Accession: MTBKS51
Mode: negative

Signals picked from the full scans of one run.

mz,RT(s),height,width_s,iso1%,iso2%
152.044,295,2.0e1,4,-,-
271.046,295,2.0e1,2,-,-
153.054,295,1.9e1,4,-,-
135.016,295,1.7e1,6,-,-
831.035,295,1.4e1,3,-,-
481.989,295,2.3e1,3,-,-
1253.387,295,8.9e0,5,-,-
507.050,295,8.4e0,6,-,-
137.009,296,4.0e1,5,-,-
351.017,296,2.1e1,4,-,-
848.975,296,2.0e1,4,-,-
489.957,296,1.6e1,5,-,-
465.010,296,1.4e1,5,-,-
720.082,296,7.8e0,3,-,-
446.115,296,3.3e1,4,-,-
824.321,296,1.1e1,4,-,-
555.919,297,1.4e1,6,-,-
379.034,297,1.4e1,4,-,-
761.056,297,9.1e0,6,-,-
180.072,298,2.6e1,4,-,-
742.078,298,1.8e1,5,-,-
724.144,298,8.1e0,6,-,-
716.033,299,4.0e1,5,-,-
1125.064,299,3.8e1,4,-,-
231.930,299,3.2e1,5,-,-
307.173,299,2.4e1,6,-,-
785.983,299,2.4e1,4,-,-
1097.123,299,2.1e1,7,-,-
712.141,299,1.9e1,2,-,-
802.017,299,1.4e1,3,-,-
143.951,299,3.8e1,3,-,-
207.033,299,3.7e1,4,-,-
465.938,299,3.7e1,10,-,-
738.066,299,3.2e1,4,-,-
798.996,299,2.0e1,5,-,-
807.311,299,1.7e1,3,-,-
549.122,299,1.5e1,3,-,-
1130.068,299,1.4e1,5,-,-
205.049,299,8.1e0,4,-,-
188.940,299,7.1e0,4,-,-
392.986,300,3.8e1,5,-,-
143.955,300,2.9e1,4,-,-
747.044,300,2.7e1,4,-,-
617.053,300,2.5e1,3,-,-
116.009,300,1.9e1,3,-,-
770.038,300,1.6e1,3,-,-
469.214,300,1.5e1,3,-,-
693.128,300,1.1e1,4,-,-
231.935,300,2.4e1,4,-,-
769.042,301,2.0e1,4,-,-
525.001,301,1.3e1,8,-,-
743.136,302,1.7e1,3,-,-
342.105,302,1.5e1,4,-,-
115.922,302,1.4e1,9,-,-
447.097,302,3.0e1,3,-,-
103.917,302,7.1e0,7,-,-
193.052,303,1.2e1,5,-,-
520.194,304,2.6e1,2,-,-
895.375,304,8.4e0,3,-,-
149.023,304,7.1e0,4,-,-
618.114,304,3.2e1,3,-,-
102.952,305,2.1e1,7,-,-
577.146,305,1.7e1,4,-,-
571.264,305,1.5e1,5,-,-
617.264,305,9.8e0,6,-,-
735.050,305,7.4e0,3,-,-
1019.347,305,5.1e0,3,-,-
102.948,306,2.3e1,5,-,-
119.050,306,3.3e1,6,-,-
119.054,307,2.8e1,5,-,-
163.038,307,1.4e1,6,-,-
615.219,307,1.4e1,5,-,-
100.928,307,8.1e0,3,-,-
470.210,308,3.6e1,5,-,-
656.102,308,2.4e1,4,-,-
428.104,309,1.3e1,4,-,-
206.974,309,1.0e1,5,-,-
218.865,309,7.1e0,4,-,-
133.018,310,4.1e1,3,-,-
561.115,310,1.3e1,4,-,-
535.328,310,2.9e1,4,-,-
699.110,310,1.1e1,5,-,-
450.087,310,6.1e0,2,-,-
503.156,311,1.0e1,6,-,-
101.025,311,7.4e0,5,-,-
371.118,312,3.0e1,3,-,-
632.079,312,1.9e1,4,-,-
518.148,312,9.1e0,9,-,-
133.015,313,3.8e1,5,-,-
164.048,313,1.2e1,3,-,-
161.050,313,1.1e1,3,-,-
427.108,313,2.9e1,4,-,-
777.263,313,1.9e1,4,-,-
146.939,313,1.2e1,5,-,-
680.132,313,7.9e0,4,-,-
118.994,313,6.7e0,6,-,-
701.082,314,9.1e0,5,-,-
790.254,314,2.7e1,3,-,-
791.269,314,2.6e1,3,-,-
115.922,314,1.7e1,7,-,-
711.137,314,8.3e0,5,-,-
162.982,314,8.1e0,8,-,-
577.158,315,2.2e1,7,-,-
429.179,315,1.5e1,7,-,-
173.874,315,8.1e0,5,-,-
551.183,316,2.6e1,5,-,-
121.029,316,1.7e1,5,-,-
100.932,316,1.2e1,2,-,-
137.008,316,4.1e1,9,-,-
790.234,316,3.8e1,5,-,-
145.931,316,8.1e0,3,-,-
762.230,316,7.1e0,4,-,-
218.870,316,7.1e0,4,-,-
203.063,316,7.1e0,6,-,-
615.227,317,1.1e1,4,-,-
561.018,317,3.6e1,3,-,-
753.227,318,1.2e1,9,-,-
532.082,319,2.6e1,7,-,-
746.296,319,1.6e1,4,-,-
179.111,319,1.0e1,3,-,-
696.158,319,5.1e0,5,-,-
151.916,319,4.1e0,3,-,-
781.292,319,1.8e1,5,-,-
183.013,319,1.3e1,7,-,-
162.986,319,9.1e0,2,-,-
502.142,319,7.1e0,2,-,-
634.043,320,1.4e1,4,-,-
174.876,320,7.1e0,4,-,-
807.291,320,1.2e1,4,-,-
114.933,321,4.1e0,5,-,-
540.025,321,9.1e0,3,-,-
401.130,321,9.1e0,5,-,-
218.870,321,4.1e0,3,-,-
870.286,321,4.1e0,5,-,-
103.922,322,1.0e1,5,-,-
115.003,322,5.1e0,5,-,-
558.223,322,1.1e1,6,-,-
145.931,323,9.1e0,5,-,-
519.309,323,6.1e0,6,-,-
869.298,324,1.1e1,5,-,-
503.161,324,1.0e1,5,-,-
805.245,324,8.1e0,4,-,-
137.008,324,4.2e1,3,-,-
179.109,325,3.1e1,4,-,-
484.074,325,2.6e1,5,-,-
758.237,325,1.3e1,7,-,-
577.314,325,8.1e0,4,-,-
623.172,325,6.1e0,4,-,-
737.096,326,3.9e1,4,-,-
133.013,326,1.9e1,5,-,-
277.074,326,1.0e1,4,-,-
693.098,326,2.8e1,5,-,-
613.135,326,2.0e1,4,-,-
349.082,326,1.3e1,4,-,-
629.135,326,8.1e0,6,-,-
174.879,326,7.1e0,7,-,-
161.047,326,4.1e0,4,-,-
535.314,327,2.4e1,10,-,-
223.063,327,3.2e1,6,-,-
681.079,327,1.2e1,4,-,-
681.371,328,2.7e1,3,-,-
577.123,328,6.1e0,3,-,-
133.015,329,1.4e1,5,-,-
100.933,329,7.1e0,6,-,-
145.933,329,1.0e1,9,-,-
733.272,329,5.1e0,3,-,-
128.930,330,5.4e0,4,-,-
127.876,330,5.1e0,5,-,-
469.781,330,4.1e0,4,-,-
771.261,331,4.1e0,5,-,-
741.234,331,3.0e0,6,-,-
943.282,331,3.0e0,4,-,-
206.971,331,1.5e1,4,-,-
431.104,332,1.9e1,4,-,-
162.983,332,1.1e1,8,-,-
118.990,332,5.1e0,4,-,-
179.066,332,5.1e0,4,-,-
115.923,332,2.1e1,2,-,-
223.069,333,3.2e1,3,-,-
146.938,333,1.1e1,4,-,-
853.361,333,6.2e0,4,-,-
306.077,333,4.1e0,5,-,-
451.078,334,1.2e1,3,-,-
217.862,334,5.1e0,5,-,-
535.314,334,2.2e1,3,-,-
218.873,334,7.1e0,5,-,-
125.879,335,1.0e1,7,-,-
681.392,335,1.4e1,3,-,-
183.015,335,1.3e1,5,-,-
217.860,335,8.1e0,3,-,-
851.280,335,7.1e0,6,-,-
723.155,335,6.1e0,3,-,-
593.175,336,2.5e1,4,-,-
118.943,336,4.1e0,6,-,-
577.170,339,1.2e1,5,-,-
115.920,339,2.2e1,4,-,-
385.116,339,1.8e1,5,-,-
207.104,339,1.3e1,5,-,-
146.944,340,1.2e1,4,-,-
837.303,340,1.0e1,4,-,-
723.368,340,8.9e0,4,-,-
711.242,340,7.1e0,4,-,-
822.296,340,3.0e0,4,-,-
745.270,341,2.0e1,6,-,-
173.875,341,1.1e1,11,-,-
727.247,341,4.1e0,3,-,-
134.989,341,1.1e1,3,-,-
543.172,342,4.1e1,7,-,-
247.062,342,1.3e1,4,-,-
523.359,342,1.5e1,5,-,-
577.307,342,8.7e0,6,-,-
509.093,342,8.1e0,3,-,-
492.102,343,3.6e1,5,-,-
521.332,343,3.1e1,5,-,-
587.159,344,1.9e1,6,-,-
112.987,344,1.7e1,6,-,-
510.107,344,1.2e1,5,-,-
224.068,344,8.1e0,6,-,-
494.116,344,6.5e0,4,-,-
874.281,344,5.1e0,4,-,-
808.023,345,1.2e1,2,-,-
639.170,345,1.1e1,3,-,-
607.191,345,9.1e0,3,-,-
693.094,345,2.7e1,6,-,-
690.092,345,1.9e1,7,-,-
115.922,345,1.8e1,9,-,-
118.994,345,8.1e0,10,-,-
731.071,346,8.0e0,6,-,-
807.305,346,2.8e1,5,-,-
183.016,346,1.3e1,8,-,-
791.324,346,9.1e0,5,-,-
576.132,346,7.1e0,6,-,-
190.927,346,6.1e0,4,-,-
692.109,347,1.7e1,4,-,-
100.933,347,1.4e1,4,-,-
102.949,348,2.2e1,11,-,-
134.993,348,1.0e1,8,-,-
187.861,348,4.5e0,8,-,-
101.938,349,6.1e0,4,-,-
134.988,350,1.2e1,8,-,-
146.941,350,9.8e0,8,-,-
262.859,351,8.1e0,4,-,-
793.334,351,4.1e0,2,-,-
464.110,352,2.8e1,5,-,-
521.339,352,3.0e1,5,-,-
520.324,352,1.5e1,5,-,-
127.871,352,6.1e0,7,-,-
561.320,353,1.0e1,4,-,-
521.330,354,3.4e1,11,-,-
115.923,354,1.8e1,5,-,-
803.254,354,6.4e0,3,-,-
583.243,355,1.5e1,4,-,-
145.931,355,1.1e1,11,-,-
172.868,356,9.1e0,4,-,-
112.986,356,7.1e0,4,-,-
521.341,356,3.7e1,9,-,-
103.921,356,1.7e1,12,-,-
183.017,356,1.7e1,10,-,-
162.980,356,1.1e1,5,-,-
134.896,356,6.1e0,4,-,-
823.301,356,4.1e0,5,-,-
621.372,357,8.1e0,5,-,-
593.164,358,3.0e1,4,-,-
835.342,358,2.6e1,5,45,-
969.219,359,4.0e1,6,-,-
474.095,359,2.5e1,5,-,-
548.035,359,2.3e1,2,-,-
531.020,359,1.5e1,4,-,-
563.031,359,1.2e1,3,-,-
978.175,359,1.0e1,5,-,-
1015.145,359,9.1e0,5,-,-
998.276,360,3.5e1,4,-,-
1007.153,360,3.4e1,4,-,-
955.205,360,3.3e1,4,-,-
1009.155,360,3.2e1,4,-,-
519.329,360,3.1e1,5,-,-
518.078,360,2.6e1,5,-,-
558.063,360,2.3e1,4,-,-
722.935,360,9.1e0,4,-,-
678.124,360,9.1e0,5,-,-
481.101,360,2.1e1,5,-,-
1061.124,360,1.2e1,4,-,-
627.001,360,9.3e0,3,-,-
341.108,361,3.5e1,7,-,-
475.673,361,1.8e1,5,-,-
1025.164,361,1.0e1,4,-,-
550.045,361,8.1e0,3,-,-
1022.161,361,2.5e1,6,-,-
115.920,361,2.3e1,7,-,-
336.038,361,1.8e1,7,-,-
702.992,361,9.1e0,3,-,-
571.046,362,2.1e1,7,-,-
1022.126,362,2.1e1,4,-,-
134.986,362,8.6e0,5,-,-
496.099,362,3.5e1,5,-,-
428.109,362,3.3e1,7,-,-
530.020,362,9.1e0,6,-,-
545.004,362,8.7e0,4,-,-
598.018,362,6.1e0,3,-,-
430.115,363,3.9e1,7,-,-
586.051,363,2.0e1,4,-,-
430.120,363,3.0e1,6,-,-
592.024,363,1.6e1,6,-,-
133.012,363,1.0e1,10,-,-
606.050,363,4.1e0,4,-,-
690.091,364,1.8e1,3,-,-
448.065,364,1.8e1,7,-,-
562.077,364,1.0e1,2,-,-
134.986,365,8.6e0,5,-,-
983.323,365,5.1e0,4,-,-
225.117,367,3.0e1,6,-,-
617.284,367,1.0e1,7,-,-
118.922,367,3.0e0,4,-,-
206.972,367,2.1e1,5,-,-
173.872,367,1.0e1,7,-,-
181.122,367,9.9e0,4,-,-
573.274,367,8.1e0,4,-,-
859.251,367,7.1e0,4,-,-
367.110,367,6.1e0,8,-,-
493.103,368,3.0e1,4,-,-
825.280,368,7.1e0,4,-,-
101.940,368,6.0e0,4,-,-
145.928,368,6.1e0,7,-,-
577.332,369,7.1e0,6,-,-
207.103,369,5.1e0,3,-,-
103.921,369,1.6e1,4,-,-
775.318,370,5.1e0,4,-,-
565.329,370,5.1e0,4,-,-
888.175,370,2.8e1,4,-,-
477.117,370,1.7e1,4,-,-
117.934,370,1.4e1,7,-,-
183.020,370,1.3e1,5,-,-
563.336,370,1.3e1,3,-,-
523.361,370,4.1e0,2,-,-
491.154,371,3.2e1,7,-,-
137.012,371,3.2e1,4,-,-
887.210,371,5.1e0,5,-,-
151.923,371,3.0e0,7,-,-
162.985,371,9.1e0,5,-,-
118.990,371,6.1e0,7,-,-
503.325,371,4.1e0,4,-,-
989.167,372,3.4e0,6,-,-
691.106,372,2.2e1,3,-,-
791.253,372,1.6e1,3,-,-
619.313,372,1.3e1,3,-,-
145.932,372,9.1e0,7,-,-
118.927,373,5.4e0,4,-,-
858.306,373,3.0e0,5,-,-
427.124,373,6.9e0,5,-,-
476.104,374,2.6e1,3,-,-
134.990,374,1.3e1,4,-,-
690.086,375,1.3e1,4,-,-
1055.434,375,5.4e0,5,-,-
187.980,375,4.1e0,4,-,-
709.120,376,4.1e0,6,-,-
125.876,376,1.3e1,4,-,-
173.872,377,1.5e1,2,-,-
117.930,378,1.9e1,6,-,-
561.335,378,1.8e1,9,-,-
559.308,378,5.1e0,9,-,-
174.883,378,1.0e1,6,-,-
161.893,378,5.1e0,5,-,-
379.189,378,5.1e0,4,-,-
162.897,379,4.3e0,2,-,-
675.273,379,2.6e1,3,-,-
615.296,380,1.5e1,5,-,-
218.869,380,9.8e0,4,-,-
677.140,380,2.1e1,5,-,-
610.071,380,1.2e1,4,-,-
127.875,380,6.6e0,5,-,-
103.922,381,1.9e1,8,-,-
178.979,381,1.0e1,3,-,-
939.370,381,9.1e0,5,-,-
641.134,382,2.9e1,6,-,-
145.929,382,1.5e1,4,-,-
101.944,382,5.1e0,3,-,-
179.107,382,3.1e1,6,-,-
640.113,383,3.8e1,7,-,-
135.117,383,9.1e0,6,-,-
352.850,383,6.1e0,3,-,-
469.176,384,1.4e1,4,-,-
146.941,384,1.7e1,6,-,-
675.257,384,1.7e1,4,-,-
183.016,385,1.4e1,4,-,-
617.251,385,1.2e1,5,-,-
690.091,385,9.1e0,3,-,-
160.844,385,5.1e0,3,-,-
229.022,386,4.4e0,3,-,-
145.935,387,7.7e0,4,-,-
123.906,387,7.1e0,2,-,-
115.920,388,2.6e1,24,-,-
118.994,388,1.0e1,6,-,-
137.011,388,3.5e1,5,-,-
519.321,389,2.0e1,3,-,-
101.942,389,9.1e0,5,-,-
127.866,389,8.6e0,3,-,-
100.933,389,1.7e1,5,-,-
114.938,389,6.3e0,6,-,-
134.888,390,9.3e0,4,-,-
145.928,390,1.1e1,7,-,-
